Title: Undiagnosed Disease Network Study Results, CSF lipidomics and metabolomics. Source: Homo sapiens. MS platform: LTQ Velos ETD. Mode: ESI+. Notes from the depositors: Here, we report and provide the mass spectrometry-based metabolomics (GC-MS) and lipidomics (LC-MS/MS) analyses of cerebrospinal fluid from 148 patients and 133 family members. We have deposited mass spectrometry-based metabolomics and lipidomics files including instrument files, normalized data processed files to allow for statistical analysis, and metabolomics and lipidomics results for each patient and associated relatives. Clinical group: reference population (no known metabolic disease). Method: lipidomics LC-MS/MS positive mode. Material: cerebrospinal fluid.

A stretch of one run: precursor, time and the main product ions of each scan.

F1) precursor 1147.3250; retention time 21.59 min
Mass|Relative
1113.358|1.00
355.104|0.38
431.083|0.34
1112.571|0.34
429.235|0.16
430.110|0.12
504.977|0.11
653.067|0.11
521.376|0.10
356.901|0.10

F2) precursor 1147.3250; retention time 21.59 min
Mass|Relative
1112.144|1.00
429.177|0.40
430.141|0.31
354.967|0.30
1110.646|0.24
741.359|0.22
445.183|0.17
371.124|0.13
341.116|0.12
873.047|0.12

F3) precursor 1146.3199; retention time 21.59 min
Mass|Relative
1111.088|1.00
355.086|0.44
429.099|0.32
503.072|0.31
1109.597|0.21
445.052|0.16
280.991|0.15
341.078|0.13
371.117|0.11
1108.458|0.08

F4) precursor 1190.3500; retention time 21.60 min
Mass|Relative
1058.635|1.00
1173.119|0.93
856.549|0.86
857.581|0.69
768.898|0.60
1129.878|0.45
1018.379|0.44
1150.783|0.41
834.586|0.30
449.013|0.30

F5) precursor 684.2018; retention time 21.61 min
Mass|Relative
341.018|1.00
355.070|0.55
359.029|0.42
221.085|0.41
429.089|0.33
149.045|0.19
281.051|0.19
225.043|0.17
400.985|0.14
207.033|0.12

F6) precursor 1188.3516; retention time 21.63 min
Mass|Relative
1131.689|1.00
575.755|0.99
1072.458|0.86
1171.271|0.82
1084.760|0.77
1168.438|0.73
736.368|0.70
741.761|0.66
794.815|0.61
490.332|0.59

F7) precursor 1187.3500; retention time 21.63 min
Mass|Relative
311.270|1.00
1129.504|0.74
283.226|0.74
1127.612|0.48
1067.321|0.44
1151.795|0.40
1144.494|0.36
838.730|0.33
1069.619|0.29
755.685|0.28

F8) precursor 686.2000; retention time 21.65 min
Mass|Relative
343.015|1.00
341.018|0.98
221.084|0.62
357.067|0.55
342.018|0.55
355.070|0.54
361.026|0.44
359.028|0.43
431.087|0.39
149.045|0.34

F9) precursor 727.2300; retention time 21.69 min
Mass|Relative
710.532|1.00
683.461|0.52
691.600|0.50
698.538|0.46
709.424|0.46
713.604|0.42
666.669|0.30
677.665|0.28
669.354|0.27
643.550|0.27

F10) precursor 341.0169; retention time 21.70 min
Mass|Relative
324.923|1.00
325.991|0.15
327.023|0.05

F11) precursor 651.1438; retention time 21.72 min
Mass|Relative
489.018|1.00
221.078|0.90
593.203|0.76
355.209|0.74
429.102|0.42
562.995|0.39
632.475|0.35
208.939|0.21
634.934|0.20
401.102|0.20

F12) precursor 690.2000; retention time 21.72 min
Mass|Relative
345.013|1.00
343.015|0.84
344.015|0.65
359.065|0.48
223.081|0.46
357.067|0.42
358.068|0.38
363.023|0.37
433.085|0.37
346.014|0.33

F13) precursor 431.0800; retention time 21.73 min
Mass|Relative
343.015|1.00
361.026|0.41
149.045|0.19
341.017|0.16
342.018|0.14
147.065|0.12
431.086|0.07
360.029|0.07
326.984|0.06
359.029|0.06

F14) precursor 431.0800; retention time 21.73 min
Mass|Relative
342.977|1.00
341.011|0.16
342.041|0.16
360.961|0.10
359.003|0.02

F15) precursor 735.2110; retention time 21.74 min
Mass|Relative
184.152|1.00
717.666|0.45
589.572|0.18
675.476|0.18
703.910|0.10
496.500|0.09
588.628|0.08
674.648|0.08
718.514|0.08
716.715|0.07

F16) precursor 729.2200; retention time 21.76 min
Mass|Relative
339.288|1.00
340.293|0.43
711.486|0.15
264.062|0.12
390.275|0.12
431.729|0.11
290.835|0.11
323.810|0.10
418.409|0.10
470.701|0.10

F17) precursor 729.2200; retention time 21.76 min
Mass|Relative
390.299|1.00
391.228|0.39
710.634|0.17
339.380|0.15
711.676|0.12
340.356|0.11
712.615|0.09
565.736|0.06
693.042|0.06
566.617|0.05

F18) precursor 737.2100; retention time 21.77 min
Mass|Relative
702.579|1.00
701.538|0.52
719.546|0.41
720.433|0.34
647.507|0.18
718.502|0.17
679.475|0.13
700.848|0.08
722.471|0.07
663.648|0.07

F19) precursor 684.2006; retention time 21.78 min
Mass|Relative
341.017|1.00
355.070|0.55
359.028|0.43
221.084|0.41
429.088|0.31
149.045|0.20
281.051|0.19
225.043|0.17
400.984|0.15
207.032|0.13

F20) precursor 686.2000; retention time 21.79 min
Mass|Relative
343.015|1.00
341.018|0.86
221.084|0.59
342.018|0.50
357.067|0.49
355.070|0.48
431.087|0.39
359.028|0.38
361.026|0.37
149.045|0.35

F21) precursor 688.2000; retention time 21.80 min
Mass|Relative
343.015|1.00
357.068|0.55
361.026|0.46
345.013|0.43
344.016|0.41
221.084|0.37
341.017|0.37
342.017|0.31
149.045|0.30
223.080|0.28

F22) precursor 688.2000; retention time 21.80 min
Mass|Relative
431.069|1.00
433.037|0.83
432.042|0.50
430.065|0.20
357.123|0.19
342.992|0.15
429.089|0.10
359.018|0.09
345.052|0.07
356.025|0.07

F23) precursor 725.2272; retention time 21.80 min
Mass|Relative
601.489|1.00
579.496|0.11
681.523|0.11
602.139|0.06
707.567|0.06
717.729|0.03
473.361|0.03
708.633|0.03
717.013|0.03
682.619|0.02

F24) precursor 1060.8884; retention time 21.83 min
Mass|Relative
702.688|1.00
402.214|0.10
246.100|0.04
701.679|0.04
245.093|0.04
885.932|0.03
401.201|0.03
597.402|0.03
682.123|0.03
617.871|0.03

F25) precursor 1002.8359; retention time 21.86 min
Mass|Relative
702.689|1.00
402.215|0.23
245.094|0.10
246.100|0.10
189.031|0.04
701.679|0.04
401.209|0.03
190.037|0.03

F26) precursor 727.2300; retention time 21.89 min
Mass|Relative
602.514|1.00
710.510|0.35
698.560|0.19
603.559|0.15
709.527|0.14
580.493|0.13
683.419|0.11
601.564|0.11
481.300|0.09
691.437|0.07

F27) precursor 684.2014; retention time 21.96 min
Mass|Relative
341.018|1.00
355.070|0.48
359.028|0.41
221.084|0.39
429.088|0.23
149.045|0.22
281.051|0.19
225.043|0.18
400.985|0.14
207.032|0.12

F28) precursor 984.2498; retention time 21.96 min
Mass|Relative
355.070|1.00
341.017|0.60
281.051|0.59
357.068|0.48
356.070|0.43
266.998|0.40
285.009|0.33
342.018|0.27
343.016|0.26
359.029|0.25

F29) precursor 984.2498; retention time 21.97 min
Mass|Relative
371.059|1.00
355.022|0.85
445.116|0.77
447.168|0.54
340.977|0.48
446.080|0.43
373.061|0.42
356.020|0.40
372.037|0.40
357.082|0.39

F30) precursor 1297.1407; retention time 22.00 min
Mass|Relative
1262.877|1.00
1248.863|0.26
1174.918|0.19
1265.013|0.12
1280.827|0.05
1160.904|0.04
1264.083|0.03
1207.995|0.02

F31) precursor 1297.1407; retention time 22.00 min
Mass|Relative
1262.023|1.00
1248.131|0.20
1174.145|0.14
1264.120|0.10
1263.489|0.05
1173.275|0.03
1280.152|0.03
1207.135|0.02
1247.487|0.02

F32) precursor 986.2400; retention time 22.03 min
Mass|Relative
879.204|1.00
860.995|0.39
878.542|0.37
847.087|0.25
863.098|0.24
868.672|0.14
373.115|0.08
810.636|0.07
877.381|0.07
371.168|0.07

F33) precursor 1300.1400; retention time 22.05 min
Mass|Relative
1265.087|1.00
1251.186|0.28
1264.425|0.24
1177.111|0.20
1266.911|0.17
1250.401|0.06
1176.044|0.05
1163.053|0.04
1283.033|0.04
1209.917|0.03

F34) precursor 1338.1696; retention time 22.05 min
Mass|Relative
1251.122|1.00
1321.987|0.57
1196.922|0.52
810.600|0.47
1249.217|0.46
1280.917|0.41
1163.307|0.37
1253.722|0.36
1222.989|0.30
1177.303|0.29

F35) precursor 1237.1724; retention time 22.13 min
Mass|Relative
1188.961|1.00
1202.955|0.79
1100.976|0.35
1204.974|0.21
1115.036|0.20
1220.978|0.15
1026.961|0.06
1100.134|0.06
1131.116|0.04
1203.855|0.04

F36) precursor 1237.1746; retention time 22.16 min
Mass|Relative
1187.984|1.00
1202.053|0.59
1099.999|0.40
1204.033|0.24
1114.053|0.19
1201.350|0.15
1220.017|0.13
1113.300|0.09
1025.968|0.07
1099.035|0.07

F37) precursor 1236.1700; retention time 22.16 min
Mass|Relative
1187.014|1.00
1201.001|0.66
1099.009|0.39
1113.117|0.26
1203.053|0.25
1219.209|0.14
1025.006|0.09
1218.542|0.06
1011.061|0.05
1201.923|0.04

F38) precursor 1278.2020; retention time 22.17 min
Mass|Relative
1164.048|1.00
1221.813|0.57
1261.850|0.56
1260.941|0.54
1219.860|0.53
1078.759|0.47
898.934|0.45
1219.203|0.40
1230.299|0.35
947.567|0.33

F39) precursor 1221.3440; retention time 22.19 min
Mass|Relative
1187.200|1.00
355.139|0.29
1186.194|0.19
429.044|0.18
430.150|0.18
431.134|0.12
503.116|0.11
341.029|0.10
356.216|0.09
505.223|0.09

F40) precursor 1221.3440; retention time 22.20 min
Mass|Relative
1186.252|1.00
429.046|0.47
430.043|0.34
1185.336|0.29
355.152|0.24
503.021|0.21
504.130|0.20
356.088|0.13
1184.568|0.10
341.073|0.10

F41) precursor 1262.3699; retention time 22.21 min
Mass|Relative
1175.143|1.00
1174.189|0.25
1101.174|0.22
911.335|0.13
1086.903|0.10
1213.621|0.09
1100.442|0.08
1085.993|0.08
1172.976|0.07
1122.268|0.06

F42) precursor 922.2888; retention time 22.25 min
Mass|Relative
355.070|1.00
341.018|0.51
281.051|0.38
266.999|0.28
285.010|0.26
359.028|0.21
299.062|0.15
223.064|0.11
429.089|0.11
149.045|0.09

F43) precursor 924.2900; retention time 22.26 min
Mass|Relative
355.070|1.00
357.066|0.57
341.018|0.50
356.071|0.48
281.051|0.41
285.010|0.38
266.998|0.28
343.015|0.26
342.019|0.26
359.028|0.21

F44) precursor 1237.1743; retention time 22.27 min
Mass|Relative
1189.942|1.00
1132.019|0.53
1203.980|0.37
1116.022|0.37
1101.949|0.35
1222.075|0.30
1205.974|0.19
1131.229|0.16
1221.400|0.09
1101.081|0.08

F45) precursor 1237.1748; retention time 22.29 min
Mass|Relative
1189.026|1.00
1130.862|0.74
1220.922|0.48
1115.086|0.39
1203.113|0.39
1101.100|0.31
1205.059|0.14
1026.899|0.09
1202.360|0.09
1187.963|0.07

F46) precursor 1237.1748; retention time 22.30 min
Mass|Relative
1188.068|1.00
1129.947|0.73
1114.071|0.41
1202.061|0.41
1100.123|0.33
1220.135|0.29
1204.140|0.17
1219.451|0.15
1187.175|0.09
1112.991|0.08

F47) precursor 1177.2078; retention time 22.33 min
Mass|Relative
1129.132|1.00
1161.111|0.63
1041.176|0.55
1145.007|0.36
1055.162|0.26
1040.286|0.18
1160.028|0.16
1128.401|0.15
952.985|0.14
967.162|0.14

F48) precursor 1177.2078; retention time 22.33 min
Mass|Relative
1128.090|1.00
1040.106|0.59
1160.173|0.34
1144.283|0.31
1054.166|0.27
1070.117|0.19
966.048|0.15
951.970|0.14
1159.084|0.12
1039.354|0.12

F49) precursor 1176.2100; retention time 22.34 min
Mass|Relative
1127.057|1.00
1158.978|0.53
1039.028|0.51
1053.068|0.39
1143.230|0.38
951.013|0.12
965.180|0.11
1069.169|0.10
1141.198|0.08
509.266|0.08

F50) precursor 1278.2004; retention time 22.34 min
Mass|Relative
1116.854|1.00
1191.233|0.69
1114.781|0.65
1194.657|0.49
1244.149|0.34
1193.335|0.23
1189.030|0.23
1192.312|0.21
1190.056|0.18
1160.752|0.16

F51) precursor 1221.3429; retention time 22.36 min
Mass|Relative
1187.221|1.00
1186.259|0.56
356.016|0.25
430.161|0.24
503.060|0.22
429.094|0.22
505.121|0.20
355.200|0.17
281.052|0.11
431.247|0.11

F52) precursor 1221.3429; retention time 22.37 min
Mass|Relative
1186.248|1.00
429.041|0.48
1185.454|0.43
355.054|0.23
504.130|0.21
503.182|0.19
341.004|0.18
342.344|0.14
281.011|0.13
249.010|0.13

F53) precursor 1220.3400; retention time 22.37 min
Mass|Relative
1185.099|1.00
429.057|0.61
355.098|0.47
503.031|0.39
341.018|0.14
281.127|0.13
1183.597|0.09
1178.857|0.07
1169.185|0.07
1204.056|0.07

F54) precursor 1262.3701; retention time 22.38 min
Mass|Relative
1247.722|1.00
1206.790|0.51
980.731|0.38
1236.638|0.37
872.649|0.36
792.810|0.36
560.555|0.35
655.977|0.34
911.201|0.33
1144.960|0.32

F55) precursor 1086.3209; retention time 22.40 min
Mass|Relative
1037.911|1.00
356.214|0.54
354.975|0.52
1052.497|0.47
429.165|0.42
970.015|0.32
430.141|0.25
816.768|0.17
503.242|0.15
504.167|0.14

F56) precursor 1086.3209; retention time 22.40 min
Mass|Relative
1037.406|1.00
429.222|0.79
1036.755|0.79
355.167|0.74
503.163|0.63
1051.171|0.44
1063.065|0.28
1028.770|0.26
281.029|0.21
577.252|0.19

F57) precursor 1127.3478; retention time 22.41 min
Mass|Relative
1039.467|1.00
1076.119|0.39
1002.584|0.38
950.884|0.37
894.940|0.37
1043.150|0.35
965.027|0.32
1040.400|0.32
994.142|0.26
1070.556|0.23

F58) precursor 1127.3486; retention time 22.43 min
Mass|Relative
1039.076|1.00
1076.870|0.88
1067.949|0.85
1109.531|0.56
965.057|0.51
905.087|0.39
987.782|0.34
788.963|0.29
771.044|0.29
1108.564|0.25

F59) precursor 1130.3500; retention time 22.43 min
Mass|Relative
1112.427|1.00
1042.210|0.82
1070.664|0.48
977.008|0.43
1094.434|0.41
1072.698|0.40
907.206|0.40
473.349|0.38
1045.502|0.36
1073.802|0.36

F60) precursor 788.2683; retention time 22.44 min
Mass|Relative
237.079|1.00
184.073|0.32
311.098|0.05
221.084|0.02
223.064|0.02
